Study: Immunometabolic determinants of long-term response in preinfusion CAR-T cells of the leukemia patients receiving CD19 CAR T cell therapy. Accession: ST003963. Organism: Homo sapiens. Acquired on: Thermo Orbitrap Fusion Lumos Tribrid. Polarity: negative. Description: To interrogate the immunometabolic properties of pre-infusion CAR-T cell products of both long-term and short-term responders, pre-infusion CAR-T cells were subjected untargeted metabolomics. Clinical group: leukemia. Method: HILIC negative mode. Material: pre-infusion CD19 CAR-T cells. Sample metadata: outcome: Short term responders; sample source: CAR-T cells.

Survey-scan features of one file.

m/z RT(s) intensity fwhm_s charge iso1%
266.924 343 3.0e4 4 - -
128.999 344 2.2e5 7 - -
130.996 344 1.4e5 7 - -
250.048 344 3.8e4 9 - -
282.985 344 3.5e4 10 - -
321.053 344 3.0e4 6 - -
227.023 344 1.0e5 6 - -
319.056 344 7.0e4 4 - -
507.116 344 4.2e4 5 - -
297.823 345 1.9e5 3 - -
202.058 345 9.1e4 4 - -
333.800 345 8.0e4 3 - -
335.797 345 7.5e4 3 - -
317.059 345 5.2e4 5 - -
413.086 345 5.0e4 5 - -
509.113 345 3.6e4 4 - -
415.083 345 3.5e4 5 - -
196.025 345 2.9e4 5 - -
72.993 345 2.9e5 29 - -
173.004 345 2.2e5 30 - -
215.014 345 5.1e4 4 - -
411.089 345 3.0e4 6 - -
221.031 346 7.5e4 4 - -
212.928 346 5.7e4 6 - -
263.940 346 5.3e4 5 - -
120.017 346 3.8e4 35 - -
137.028 346 2.9e4 5 - -
117.001 346 2.8e4 5 - -
265.075 346 3.1e4 23 - -
209.934 347 1.8e5 6 1 14
227.059 347 4.6e4 4 - -
251.981 347 2.8e4 9 - -
252.979 348 1.1e5 6 - -
250.982 348 3.1e5 5 - -
288.909 348 2.9e5 5 - -
336.899 348 6.0e4 8 - -
262.990 348 5.4e4 5 - -
328.959 348 5.3e4 4 - -
286.951 348 2.9e4 3 - -
290.906 348 2.9e4 4 - -
287.911 349 1.1e5 5 - -
268.901 349 5.3e4 5 - -
278.000 349 3.4e4 4 - -
243.968 349 5.2e4 9 - -
118.023 350 5.1e4 8 - -
73.029 350 2.0e5 37 - -
116.010 350 1.8e5 3 - -
155.046 350 1.1e5 9 - -
202.061 350 8.1e4 3 - -
293.003 350 3.7e4 25 - -
213.880 351 1.6e5 8 - -
91.030 351 1.3e5 22 - -
259.816 351 1.1e5 3 - -
177.903 351 7.0e4 8 - -
215.877 351 6.2e4 8 - -
199.806 351 6.1e4 4 - -
219.845 351 4.7e4 4 - -
201.077 351 4.7e4 26 - -
239.906 351 3.9e4 9 - -
315.833 351 3.8e4 3 - -
71.014 351 3.7e4 34 - -
221.842 351 3.3e4 3 - -
225.011 351 3.0e4 5 - -
115.004 351 2.9e5 15 - -
284.268 351 5.5e4 29 - -
261.892 351 5.1e4 4 - -
202.053 351 4.0e4 9 - -
214.879 351 3.2e4 8 - -
116.010 352 1.7e5 3 - -
160.936 352 4.7e4 14 - -
154.881 352 2.8e4 15 - -
186.077 352 7.2e4 9 - -
89.027 354 9.1e4 11 - -
255.927 354 4.0e4 9 - -
219.950 354 2.8e4 8 - -
243.006 354 3.3e4 22 - -
202.090 355 2.5e5 5 - -
290.883 355 3.0e4 8 - -
171.947 355 1.0e5 9 - -
197.808 356 2.7e5 2 - -
195.811 356 1.9e5 2 - -
232.975 356 1.5e5 3 - -
267.073 356 1.3e5 4 - -
199.806 356 1.3e5 2 - -
187.861 356 1.2e5 2 - -
189.858 356 7.4e4 2 - -
158.847 356 7.4e4 2 - -
161.842 356 4.6e4 4 - -
255.880 356 3.9e4 11 - -
291.857 356 3.6e4 7 - -
174.829 356 4.2e4 13 - -
165.066 356 3.9e4 3 - -
244.893 356 3.7e4 12 - -
161.914 356 3.2e4 16 - -
115.004 357 3.1e5 22 - -
119.947 357 3.0e5 26 - -
268.801 357 1.8e5 10 - -
270.798 357 1.0e5 11 - -
266.804 357 9.7e4 10 - -
364.889 357 9.0e4 27 - -
172.830 357 8.5e4 11 - -
210.842 357 8.4e4 12 - -
208.845 357 6.0e4 13 - -
242.896 357 5.7e4 13 - -
212.839 357 4.6e4 10 - -
366.886 357 4.3e4 23 - -
118.927 357 4.2e4 27 - -
326.759 357 4.2e4 10 - -
289.908 357 4.1e4 21 - -
312.908 357 2.8e4 19 - -
170.833 357 1.3e5 13 - -
121.944 357 1.0e5 27 - -
99.926 357 9.4e4 21 - -
168.836 357 8.9e4 13 - -
202.473 357 8.2e4 5 - -
114.934 357 7.3e4 22 - -
184.938 357 6.3e4 23 - -
272.795 357 3.6e4 13 - -
293.823 357 3.4e4 10 - -
202.061 359 1.8e5 6 - -
178.292 359 4.7e4 8 - -
133.014 359 4.4e4 7 - -
175.025 359 4.4e4 4 - -
235.864 359 3.0e4 4 - -
171.027 359 7.3e4 13 - -
146.983 359 6.2e4 11 - -
131.991 359 4.0e4 2 - -
295.820 359 3.9e4 13 - -
229.013 359 3.8e4 3 - -
89.814 359 3.3e4 6 - -
317.064 359 3.0e4 24 - -
75.010 359 3.0e4 8 - -
277.088 360 1.4e5 7 - -
227.016 360 8.4e4 3 - -
225.019 360 7.3e4 3 - -
129.994 360 5.1e4 4 - -
252.038 360 4.7e4 3 - -
148.991 360 3.2e4 12 - -
280.992 360 3.2e4 4 - -
154.928 360 2.9e4 22 - -
257.983 360 1.0e5 8 - -
202.109 360 5.2e4 10 - -
341.037 360 3.0e4 7 - -
157.014 360 3.0e4 4 - -
338.951 360 2.8e4 6 - -
202.476 361 7.9e4 8 - -
201.687 361 7.7e4 9 - -
285.099 361 4.9e4 9 - -
246.075 361 3.5e4 12 - -
165.066 361 1.6e5 5 - -
167.079 361 1.2e5 8 - -
202.037 361 5.6e4 7 - -
114.936 361 4.2e4 32 - -
202.117 361 3.7e4 6 - -
320.019 361 3.2e4 7 - -
307.033 361 3.1e4 9 - -
192.959 361 3.1e4 17 - -
261.955 361 2.8e4 9 - -
129.056 362 2.2e5 4 - -
334.034 362 9.2e4 7 - -
202.050 362 8.2e4 10 - -
202.045 362 8.1e4 5 - -
398.124 362 6.0e4 13 - -
267.065 362 5.7e4 9 - -
300.939 362 5.5e4 6 - -
202.115 362 5.0e4 7 - -
203.082 362 3.3e4 4 - -
474.964 362 3.1e4 9 - -
273.978 362 3.0e4 9 - -
307.086 362 2.8e4 11 - -
93.035 362 2.8e4 6 - -
218.103 362 1.8e5 9 - -
261.063 362 1.4e5 9 - -
201.684 362 1.1e5 11 - -
130.051 362 7.0e4 21 - -
87.020 362 6.8e4 11 - -
140.035 362 4.8e4 106 - -
164.784 362 4.0e4 9 - -
493.101 362 3.6e4 8 - -
256.059 362 3.3e4 14 - -
213.113 362 3.0e4 2 - -
202.060 363 3.2e5 4 - -
394.055 363 2.2e5 6 1 27
166.072 363 1.3e5 6 - -
72.009 363 1.1e5 9 - -
387.040 363 7.5e4 8 - -
341.966 363 7.4e4 10 - -
195.906 363 5.5e4 19 - -
156.001 363 4.1e4 24 - -
425.123 363 3.9e4 12 - -
244.976 363 3.6e4 8 - -
196.903 363 3.0e4 20 - -
247.997 363 3.0e4 5 - -
225.031 363 2.6e5 10 - -
286.000 363 2.2e5 13 1 11
339.040 363 1.9e5 9 - -
435.142 363 1.6e5 7 1 22
305.037 363 1.0e5 9 - -
268.901 363 7.6e4 22 - -
432.953 363 7.5e4 10 1 45
